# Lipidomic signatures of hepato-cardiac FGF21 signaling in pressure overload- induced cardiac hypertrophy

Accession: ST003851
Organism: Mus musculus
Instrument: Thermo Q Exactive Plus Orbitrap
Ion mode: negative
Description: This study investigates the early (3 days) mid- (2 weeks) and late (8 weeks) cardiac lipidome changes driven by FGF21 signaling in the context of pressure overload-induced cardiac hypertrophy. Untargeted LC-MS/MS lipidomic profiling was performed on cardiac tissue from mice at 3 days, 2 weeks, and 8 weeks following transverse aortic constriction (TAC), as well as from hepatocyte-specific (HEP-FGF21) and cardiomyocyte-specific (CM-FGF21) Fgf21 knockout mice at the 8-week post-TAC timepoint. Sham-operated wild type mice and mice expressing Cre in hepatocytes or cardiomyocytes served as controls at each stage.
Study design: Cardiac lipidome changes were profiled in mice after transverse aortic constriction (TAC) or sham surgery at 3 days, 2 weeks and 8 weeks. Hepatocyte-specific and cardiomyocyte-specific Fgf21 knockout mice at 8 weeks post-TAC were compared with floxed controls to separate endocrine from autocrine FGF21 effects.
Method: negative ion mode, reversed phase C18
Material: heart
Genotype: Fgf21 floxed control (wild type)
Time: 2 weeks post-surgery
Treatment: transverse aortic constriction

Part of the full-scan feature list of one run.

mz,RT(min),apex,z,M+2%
341.0045,17.25,9.6e4,-,-
222.8403,17.25,9.6e4,-,-
185.9102,17.25,8.9e4,-,-
235.8198,17.25,8.3e4,-,-
294.9507,17.25,7.3e4,-,-
218.8753,17.27,3.5e5,-,-
173.8813,17.27,3.4e5,-,-
217.9005,17.27,2.1e5,-,-
253.7939,17.27,1.5e5,-,-
174.8280,17.27,1.4e5,-,-
164.8384,17.27,1.2e5,-,-
236.8168,17.27,1.1e5,-,-
229.8042,17.27,1.1e5,-,-
255.7910,17.27,9.4e4,-,-
261.9144,17.27,7.1e4,-,-
294.8970,17.28,9.2e4,-,-
249.8919,17.29,9.6e4,-,-
212.9973,17.29,7.3e4,-,-
224.8810,17.29,6.9e4,-,-
946.8821,17.34,7.7e4,-,-
180.9884,17.36,9.0e4,-,-
291.0077,17.37,9.6e4,-,-
218.9880,17.38,1.2e5,-,-
960.8982,17.48,9.3e4,1,-
218.9880,17.56,1.3e5,-,-
217.9005,17.56,8.3e4,-,-
183.9257,17.56,8.3e4,-,-
224.8810,17.57,6.9e4,-,-
218.9881,17.63,1.1e5,-,-
192.9885,17.72,9.0e4,-,-
286.0107,17.77,9.7e4,-,-
186.9979,17.77,7.8e4,-,-
288.0078,17.77,7.4e4,-,-
218.9880,17.79,1.1e5,-,-
218.9880,17.83,1.0e5,-,-
192.8555,17.86,3.0e5,-,-
218.9881,17.93,1.0e5,-,-
218.9881,18.07,9.8e4,-,-
443.8239,18.07,7.4e4,-,-
1190.0647,18.17,2.2e5,1,38
323.8119,18.20,7.1e4,-,-
261.7753,18.26,1.1e5,-,-
199.8502,18.32,6.5e4,-,-
263.7725,18.39,1.1e5,-,-
321.8148,18.40,1.8e5,1,-
164.8382,18.43,9.2e4,-,-
153.8674,18.44,3.0e5,-,-
193.8148,18.44,1.2e5,-,-
162.8413,18.44,1.1e5,-,-
255.8223,18.44,6.4e4,-,-
319.8176,18.45,1.9e5,-,-
257.8195,18.45,8.7e4,-,-
199.8503,18.45,6.3e4,-,-
218.9881,18.46,1.1e5,-,-
325.1810,18.46,7.2e4,-,-
379.2695,18.47,7.1e4,-,-
160.8409,18.49,6.4e4,-,-
1326.1888,18.59,3.5e5,1,52
207.1384,18.59,1.4e5,-,-
633.5587,18.60,6.3e4,-,-
609.5584,18.61,9.6e4,-,-
155.8645,18.62,2.1e5,-,-
164.8383,18.62,9.5e4,-,-
505.3333,18.62,7.8e4,-,-
581.5273,18.63,9.9e4,-,-
459.3277,18.64,8.1e4,-,-
265.1483,18.68,7.8e4,-,-
340.2041,18.69,7.6e4,-,-
180.8586,18.69,7.4e4,-,-
201.8013,18.72,2.1e5,-,-
339.2007,18.73,3.5e5,-,-
218.9881,18.75,9.3e4,-,-
311.1641,18.76,7.4e4,-,-
297.1535,18.77,1.8e5,-,-
164.8383,18.80,8.3e4,-,-
450.3598,18.96,7.5e4,-,-
422.3286,18.97,1.4e5,-,-
197.8514,18.98,2.9e5,-,-
174.8280,18.98,1.9e5,-,-
187.9410,18.98,1.8e5,-,-
172.8309,18.98,1.6e5,-,-
217.8778,18.98,1.2e5,-,-
174.8263,18.98,1.2e5,-,-
244.8972,18.98,8.2e4,-,-
245.1031,18.98,8.0e4,-,-
206.9720,18.99,1.6e5,-,-
194.9879,18.99,7.0e4,-,-
294.9507,19.00,9.7e4,-,-
221.0243,19.00,7.0e4,-,-
209.0037,19.00,6.6e4,-,-
248.9605,19.03,3.2e5,-,-
316.9484,19.03,2.4e5,-,-
384.9363,19.03,1.5e5,-,-
452.9235,19.03,1.4e5,-,-
396.8917,19.03,1.4e5,-,-
180.9722,19.03,9.9e4,-,-
328.9046,19.03,7.8e4,-,-
520.9107,19.04,1.4e5,-,-
588.8986,19.04,1.3e5,-,-
329.9025,19.04,1.1e5,-,-
656.8862,19.04,9.4e4,-,-
397.8897,19.05,3.3e5,-,-
261.9143,19.06,9.3e4,-,-
226.9625,19.07,9.3e4,-,-
249.9781,19.08,1.1e5,-,-
326.8888,19.11,2.9e5,1,-
356.9150,19.11,1.4e5,1,16
157.8997,19.11,9.8e4,-,-
338.9463,19.11,7.0e4,-,-
242.9056,19.12,1.4e5,-,-
212.9101,19.13,3.1e5,-,-
478.8304,19.13,1.1e5,-,-
235.9258,19.13,7.2e4,-,-
312.8315,19.13,6.6e4,-,-
229.8612,19.14,2.1e5,-,-
222.8403,19.14,2.0e5,-,-
218.9881,19.14,9.9e4,-,-
243.9134,19.14,9.1e4,-,-
201.8486,19.14,8.5e4,-,-
192.9279,19.15,2.4e5,-,-
401.8812,19.15,1.9e5,1,-
216.8455,19.15,1.3e5,-,-
213.8508,19.15,6.5e4,-,-
301.9558,19.17,9.4e4,-,-
183.8550,19.19,8.5e4,-,-
192.9279,19.26,2.2e5,-,-
280.9139,19.29,1.4e5,-,-
266.8619,19.29,9.5e4,-,-
254.8618,19.29,7.3e4,-,-
212.9101,19.45,2.2e5,-,-
212.9101,19.53,2.4e5,-,-
215.8453,19.66,2.2e5,-,-
